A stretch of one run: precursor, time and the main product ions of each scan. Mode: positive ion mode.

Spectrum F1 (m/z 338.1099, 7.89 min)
strong [> 50 %]: 338.1085. medium [10–50 %]: 336.2999. weak [≤ 10 %]: 302.1962,336.0737,129.0920,147.1089,85.1018,296.1632,125.0717,245.1884,281.2480,135.1029.

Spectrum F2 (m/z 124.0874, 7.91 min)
strong [> 50 %]: 124.0874. medium [10–50 %]: 124.0547.

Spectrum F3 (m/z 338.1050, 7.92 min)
strong [> 50 %]: 338.1060. medium [10–50 %]: 263.2382,165.1236. weak [≤ 10 %]: 137.0862,167.1382,311.0632,86.0415,179.1117,169.1215,242.0258,255.2277,210.1622,199.1995,199.1683,321.2648,261.2282,145.1834,212.9180,336.3156,209.1297,245.2313,255.8057.

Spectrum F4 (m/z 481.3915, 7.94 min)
strong [> 50 %]: 323.2911,201.1157,479.3275,97.1054,142.0879,96.0865,93.0717,95.0832,247.2138,303.2156,478.3228,218.1823,379.3218,440.3065,279.1848,168.0701,223.1303,214.1441. medium [10–50 %]: 136.0717,465.3504,167.0587,191.1255,149.1283,213.1529,156.0784,465.3224,216.1986,367.3055.

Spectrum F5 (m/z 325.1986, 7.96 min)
strong [> 50 %]: 325.1999. medium [10–50 %]: 323.2926. weak [≤ 10 %]: 97.0653,265.2552,111.0973,123.1080,307.2834,156.1369,85.0906,131.0817,269.1009,305.3342,223.2155,281.2523,309.2219,203.1782,271.2382,284.2917,140.1825,321.7738,142.8612,141.8183.

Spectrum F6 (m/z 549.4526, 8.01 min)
strong [> 50 %]: 295.2261. medium [10–50 %]: 277.2180,277.2019,237.2225,189.1110,547.3566,165.1308,161.1015,195.1272,547.4091,531.4496,377.2522,95.0803,259.2006,105.0725,279.2291,337.0951. weak [≤ 10 %]: 121.0939,185.1362,547.3056,269.1358,177.1257,193.1227,196.1172,163.1110,546.3951,253.1667,121.1079.

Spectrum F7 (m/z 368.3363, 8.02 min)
strong [> 50 %]: 366.1437,368.3312. medium [10–50 %]: 159.1203,287.2654,311.3016,145.1028,201.0873,207.1482,351.2630,366.2959,161.1422,366.1010,133.0918,187.1486,366.2256,209.1953,309.2798,186.1915,310.2793,214.1651,241.1781,351.3401,81.0722,284.2394,366.0594,125.1282,307.2509,229.1572.

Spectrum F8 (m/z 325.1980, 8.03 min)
strong [> 50 %]: 325.1966. medium [10–50 %]: 323.2874,265.2256,95.0784,323.1864,111.1188. weak [≤ 10 %]: 300.2497,222.2191,270.1012,287.2390,168.0577,305.2478,323.0323.

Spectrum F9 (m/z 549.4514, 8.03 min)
strong [> 50 %]: 295.2275,547.3684. medium [10–50 %]: 277.2173,277.2019,95.0862,296.2250,477.2349,278.2080,166.0851,189.1210,150.1015,237.2211,83.0796,249.1880,181.1574,531.4286,125.1173,255.1729,254.1790,265.1396,124.8279,161.1328,449.2592,241.1798,269.2117,149.1347,165.1335,127.0843.

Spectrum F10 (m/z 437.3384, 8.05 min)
strong [> 50 %]: 437.3398. weak [≤ 10 %]: 98.0641,435.3356,173.1176,173.1313,239.1691,363.2450,183.0961,191.1722,98.0421,394.3181,168.1185,199.1153,417.2650,95.0926,419.3650,393.2964,159.1074,333.2565,368.2514,406.3914,203.1488,189.0942,202.1447,395.3347,213.1320,271.2184,217.1187.

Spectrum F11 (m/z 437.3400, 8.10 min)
strong [> 50 %]: 437.3378. weak [≤ 10 %]: 435.3517,233.1956,267.2152,170.1174,184.0828,279.2384,338.3461,311.2497,417.2536,175.1068,182.1135,305.2326,97.0695,435.2954,278.2146,396.2958,235.1680,263.1658,151.0842,165.1349,417.3576,421.3163,434.3396,171.1088,350.3104,333.2262,266.2014.

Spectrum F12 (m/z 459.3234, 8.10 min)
strong [> 50 %]: 459.3200. medium [10–50 %]: 457.3583,297.2823,457.3214,275.2057,313.1092,439.3501,283.2069,438.2983. weak [≤ 10 %]: 243.2084,177.1636,369.3003,189.1246,201.1172,242.2159,261.1605,298.2947,402.3311,166.0888,245.2235,384.3421,204.1306,167.0676,394.3058,440.3589,298.2342,204.1008,231.1690.

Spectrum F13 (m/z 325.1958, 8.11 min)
strong [> 50 %]: 325.1944. medium [10–50 %]: 149.1372,283.2705,127.1214,323.3224,269.1386. weak [≤ 10 %]: 231.1736,323.1795,170.1140,193.1078,211.1429,283.2278,186.1348,256.2759,323.1381,320.7623,323.2139.

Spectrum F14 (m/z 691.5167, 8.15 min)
strong [> 50 %]: 689.4919. medium [10–50 %]: 688.4801,117.0913,447.2964,689.3726,505.3382,117.0669,277.2212,493.2603,349.2643,175.1324,233.1603,689.3277,353.2209,131.0773,403.2364,449.3036,563.4150,411.2642,679.4572,211.1281,275.2283,258.9454,227.1248,387.2239,109.0692,157.1247,390.2455.

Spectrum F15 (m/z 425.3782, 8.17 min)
strong [> 50 %]: 205.1971,407.3612. medium [10–50 %]: 408.3776,423.3098,180.9856,205.1657,215.1803,271.2408,261.2230,123.1070,245.2268,191.1823,177.1630,137.1268,243.2116,203.1798,287.2215,189.1610,229.1929,217.1892,173.1284,231.2113,145.1057,168.1468,182.0047,363.3039,151.1534,223.1087.

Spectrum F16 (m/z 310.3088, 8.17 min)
strong [> 50 %]: 310.3054. medium [10–50 %]: 229.1917,167.0765,207.1444,212.1735,268.1977,181.1501,157.1233,169.1242.

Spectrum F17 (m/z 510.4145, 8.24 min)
strong [> 50 %]: 228.1621,170.1163,323.2937. medium [10–50 %]: 324.2980,507.3632,229.1405,508.4322,246.1408,196.1691,507.3059,160.0708,107.0881,283.1529,508.3701,124.1119,212.1333,491.3619. weak [≤ 10 %]: 125.0995,142.1216,229.0274,335.2669,212.1580,123.1034,195.1077,244.2059,257.1861,173.1218,256.1590.

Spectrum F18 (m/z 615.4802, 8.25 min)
strong [> 50 %]: 319.2285,613.4872,597.5387,371.3311,335.2507,177.1646,317.2054,189.1232,318.2163,321.2779. medium [10–50 %]: 269.2215,597.4432,169.0824,255.1839,185.0710,205.1078,323.2480,598.4664,233.2200,235.1282,597.4888,241.1828,185.1159,247.2378,197.1170,201.0831,336.2067,405.2573.

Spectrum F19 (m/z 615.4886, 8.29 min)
strong [> 50 %]: 615.4834. medium [10–50 %]: 317.2068,321.2324,319.2249. weak [≤ 10 %]: 185.1153,613.4504,129.0603,220.1444,403.3502,175.1458,217.1190,261.1071,285.2229,174.1310,224.1969,599.5148,321.2787,339.2615,277.2263,109.1045,335.2171,612.4785,272.1239,196.1064,161.1329,241.0999,341.2872,345.3659.

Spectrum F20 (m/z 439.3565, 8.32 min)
strong [> 50 %]: 437.3373,226.1623,236.1642,297.2546,285.2294,177.1592,215.1821,137.0951,182.1060,191.0803,420.3540,200.1324,187.1454,275.1998,287.2668,133.1020,195.1453,217.1104,331.0762,311.2472. medium [10–50 %]: 255.1938,161.0964,193.1253,234.1423,352.3251,159.0082,270.2250,277.1947.

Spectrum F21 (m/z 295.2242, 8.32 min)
strong [> 50 %]: 277.2068,295.2216,278.2091. medium [10–50 %]: 293.1993,189.1068,189.0943,179.1399,85.0851,161.1324,185.1314,165.1237,111.0766,105.0746,161.0940,191.1406,165.1669,161.1115,177.1293,293.1385,207.1116,99.0731,195.1562,275.2021,260.1796,279.2339,277.1443,181.1242.

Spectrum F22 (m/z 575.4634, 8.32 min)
strong [> 50 %]: 277.2197,295.2259,277.1964,575.4653,263.2219,557.4390. medium [10–50 %]: 476.3754,280.2269,278.2144,241.1936,461.3725,304.1936,573.4360,279.2386,263.2414,195.1311,296.2275,540.4438,193.1251,295.1987,369.3070,313.2115,275.2063,279.2181,206.2128,151.1096,83.0901,173.0895.

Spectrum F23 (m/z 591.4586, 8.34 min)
strong [> 50 %]: 591.4595,589.4323. medium [10–50 %]: 335.2260,277.2122,306.2028,588.4423,297.2270,95.0833,109.0688,288.1949. weak [≤ 10 %]: 187.1540,295.2280,306.1715,159.1010,105.0679,240.1997,247.0899,575.3062,179.1371,552.3573,575.4615,335.1927,203.1358,85.1054,296.2304,307.1769,117.0733,206.1270.

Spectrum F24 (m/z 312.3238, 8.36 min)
strong [> 50 %]: 312.3276. medium [10–50 %]: 169.1209,211.1676. weak [≤ 10 %]: 127.1074,293.1971,310.3017,196.1302,256.2679,256.1771.

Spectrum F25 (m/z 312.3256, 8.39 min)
strong [> 50 %]: 312.3262. medium [10–50 %]: 100.0708,198.1815,267.1409,310.2979,118.0821,139.1162,116.0871,181.0322. weak [≤ 10 %]: 265.0140,265.0998.

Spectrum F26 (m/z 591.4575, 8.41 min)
strong [> 50 %]: 591.4544. medium [10–50 %]: 306.2026,589.4667,335.2206,589.4103,288.1899,307.2119,279.2351,189.1151,295.2366,335.1924. weak [≤ 10 %]: 277.2244,279.2276,265.2551,203.1408,291.1934,195.1351,175.1073,589.3486,311.1445,550.4448,119.0844,306.0887,330.2162,250.1753,97.0968,297.2346,261.2111.

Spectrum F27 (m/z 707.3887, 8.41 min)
strong [> 50 %]: 707.3959. medium [10–50 %]: 705.4940,297.0238,365.1251,613.3564,337.1056. weak [≤ 10 %]: 277.2212,366.1334,651.3258,705.4251,427.1646,483.2040,577.3678,704.4885,167.1291,505.2821,449.1897,123.1171,577.2626,117.0966,235.1429,557.2529,225.0398,315.0156,303.2195,221.1289,425.2489,517.4186.

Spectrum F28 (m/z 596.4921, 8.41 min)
strong [> 50 %]: 240.1904,596.4935,578.4780,579.4898. medium [10–50 %]: 286.2450,579.4277,295.2236,594.4815,578.4135,314.2312,279.2403,286.2195,593.4636,226.1062,577.4616,356.1920,242.1949,579.4016,215.1326,284.1893,177.0705,340.3486,297.2240,332.2541,450.3750,557.4177,183.1040,219.1184.

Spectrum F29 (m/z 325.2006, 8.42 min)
strong [> 50 %]: 325.1968. medium [10–50 %]: 256.2624,88.0769,99.0235,173.1326. weak [≤ 10 %]: 267.2460,264.2558,323.1795,307.2134,247.2314.

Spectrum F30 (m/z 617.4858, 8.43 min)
strong [> 50 %]: 617.4789. medium [10–50 %]: 615.4584,335.2197,335.1927,319.2201. weak [≤ 10 %]: 336.2274,597.4551,217.1567,599.4718,519.3839,293.2104,491.3886,295.2235,395.3232,599.5231,614.3079,263.2374,377.2075,519.4331,326.1426,157.0987,223.1432,187.1111,179.1448,181.1162,185.1193,401.3660,487.3922.

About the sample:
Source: Homo sapiens
Acquired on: maXis
Study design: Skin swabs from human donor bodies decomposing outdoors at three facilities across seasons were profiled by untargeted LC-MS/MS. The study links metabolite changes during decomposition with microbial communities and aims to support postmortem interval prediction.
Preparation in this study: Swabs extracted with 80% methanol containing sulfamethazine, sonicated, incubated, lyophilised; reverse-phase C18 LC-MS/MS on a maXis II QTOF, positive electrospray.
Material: skin swab
Treatment: decomposition of donor body outdoors
Clinical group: deceased
Extract: 80% methanol
Method: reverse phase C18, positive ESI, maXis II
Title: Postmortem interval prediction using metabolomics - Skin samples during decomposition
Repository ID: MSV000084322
